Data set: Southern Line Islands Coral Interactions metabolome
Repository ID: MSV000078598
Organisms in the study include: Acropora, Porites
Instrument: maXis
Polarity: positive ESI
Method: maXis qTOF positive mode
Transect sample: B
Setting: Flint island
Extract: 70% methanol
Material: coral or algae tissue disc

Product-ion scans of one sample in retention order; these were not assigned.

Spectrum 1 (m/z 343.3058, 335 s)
top, above 60% of base peak at m/z 240.232, 241.238.
high, 25-60% at m/z 51.948, 183.172, 184.118, 222.113, 300.241.
mid, 5-25% at m/z 111.043, 115.059, 123.069, 123.118, 124.087, 131.080, 136.072, 137.083, 143.994, 150.095, 151.130, 156.061, 173.080, 179.003, 196.209, 230.965, 232.134, 233.054, 236.124, 240.280, 244.174, 250.922, 260.201, 261.962, 270.921, 286.153, 300.079, 305.217, 316.013.

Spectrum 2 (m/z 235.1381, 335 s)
top, above 60% of base peak at m/z 106.063.
high, 25-60% at m/z 106.966, 107.076, 120.954, 123.080, 131.080, 132.078, 134.946, 136.074, 138.057, 149.116, 158.976, 163.073, 177.153, 180.062, 184.961, 189.071, 198.914, 199.043, 200.154, 206.051, 208.926, 213.991, 233.075.
mid, 5-25% at m/z 140.913, 152.954, 171.125, 181.084, 182.937, 185.180, 186.016.

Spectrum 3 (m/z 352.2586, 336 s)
top, above 60% of base peak at m/z 121.064, 234.185, 276.198, 294.207.
high, 25-60% at m/z 131.087, 157.092, 169.048, 176.136, 230.198, 236.203, 239.195, 261.231, 274.171, 278.243, 291.212, 294.075, 305.224, 307.879, 319.711, 320.235, 321.212.
mid, 5-25% at m/z 98.972, 105.072, 109.074, 130.982, 138.033, 150.089, 157.108, 181.086, 213.063, 213.167, 216.186, 240.206, 255.078, 260.906, 278.993.

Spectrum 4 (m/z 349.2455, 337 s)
top, above 60% of base peak at m/z 234.186.
high, 25-60% at m/z 105.074, 234.152, 276.194.
mid, 5-25% at m/z 119.072, 123.069, 124.078, 126.021, 127.035, 132.082, 135.080, 136.082, 137.076, 153.025, 173.049, 173.137, 187.105, 190.120, 203.254, 205.922, 210.962, 214.098, 235.189, 241.027, 243.950, 248.202, 250.232, 273.163, 276.234, 281.893, 294.203, 295.213, 304.036, 321.221, 329.886, 347.244.

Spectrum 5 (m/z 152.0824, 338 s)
top, above 60% of base peak at m/z 124.006.
high, 25-60% at m/z 105.033, 113.990, 116.930, 116.973, 118.968, 120.904, 133.008, 134.943, 135.103, 138.022.
mid, 5-25% at m/z 113.004, 113.962, 145.020.

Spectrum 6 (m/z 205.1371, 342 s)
top, above 60% of base peak at m/z 98.067, 108.051, 117.072, 128.992, 138.961, 148.946, 156.973, 184.999.
high, 25-60% at m/z 93.075, 102.951, 115.962, 120.950, 140.007, 146.069.
mid, 5-25% at m/z 161.093, 172.178.

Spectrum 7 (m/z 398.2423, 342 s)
top, above 60% of base peak at m/z 300.232.
mid, 5-25% at m/z 144.099, 159.019, 162.083, 164.919, 178.155, 197.088, 205.137, 209.830, 212.920, 225.030, 249.131, 280.088, 282.221, 286.113, 286.207, 290.893, 301.236, 302.249, 302.892, 303.245, 303.991, 323.226, 327.999, 332.912, 334.967, 345.928, 352.157, 364.229, 370.872, 379.131.
low, below 5% at m/z 110.074, 194.906, 230.140, 232.168, 320.950.

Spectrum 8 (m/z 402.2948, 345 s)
top, above 60% of base peak at m/z 174.074, 230.136, 286.202.
high, 25-60% at m/z 114.059, 116.073, 120.080, 132.983, 174.100, 175.077, 184.114, 185.974, 191.068, 200.125, 219.048, 228.100, 255.141, 273.195, 280.938, 285.721, 291.147, 297.137, 341.077, 342.324.
mid, 5-25% at m/z 163.036, 176.035, 176.900, 199.978, 277.051, 288.152, 291.955, 317.199, 319.176, 328.214, 343.241, 353.150, 378.882.

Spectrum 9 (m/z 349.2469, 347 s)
top, above 60% of base peak at m/z 131.084, 159.119, 208.164, 342.000, 347.238.
high, 25-60% at m/z 109.102, 110.059, 119.088, 121.066, 125.024, 133.100, 135.119, 141.068, 147.110, 150.094, 158.006, 159.048, 162.813, 168.097, 175.113, 186.134, 192.109, 207.128, 213.161, 215.174, 229.191, 236.195, 240.051, 247.189, 266.113, 277.270, 306.922, 312.182, 340.232, 342.195, 347.184.

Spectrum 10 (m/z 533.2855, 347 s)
top, above 60% of base peak at m/z 104.105, 131.105, 140.950, 145.051, 182.035, 191.076, 205.128, 222.876, 257.109, 259.076, 271.124, 272.916, 274.945, 276.168, 281.288, 282.180, 286.189, 299.179, 316.168, 325.174, 339.920, 347.184, 349.275, 369.416, 383.027, 414.187, 423.101, 430.275, 442.938, 445.846, 455.215, 464.202, 519.066, 531.138, 531.331, 531.363.

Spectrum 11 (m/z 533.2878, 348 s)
top, above 60% of base peak at m/z 75.874, 123.076, 132.096, 134.987, 136.058, 147.089, 165.130, 194.123, 216.862, 233.099, 248.970, 256.169, 260.189, 282.967, 319.109, 322.128, 331.185, 349.204, 363.367, 368.854, 372.425, 389.183, 414.187, 428.832, 440.253, 442.997, 488.325, 493.055, 503.813.
high, 25-60% at m/z 196.848, 257.120, 300.302, 369.221, 384.010, 448.228, 472.204.

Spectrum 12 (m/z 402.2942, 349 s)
top, above 60% of base peak at m/z 174.076, 230.139.
high, 25-60% at m/z 286.204, 342.264.
mid, 5-25% at m/z 102.054, 111.065, 117.074, 132.098, 150.087, 151.147, 160.210, 162.052, 170.152, 172.135, 174.111, 175.090, 179.126, 180.059, 194.090, 196.108, 221.124, 225.036, 231.139, 234.118, 240.168, 255.059, 267.997, 284.294, 289.211, 314.250, 320.184, 323.210, 328.225, 343.272, 355.218, 400.159.
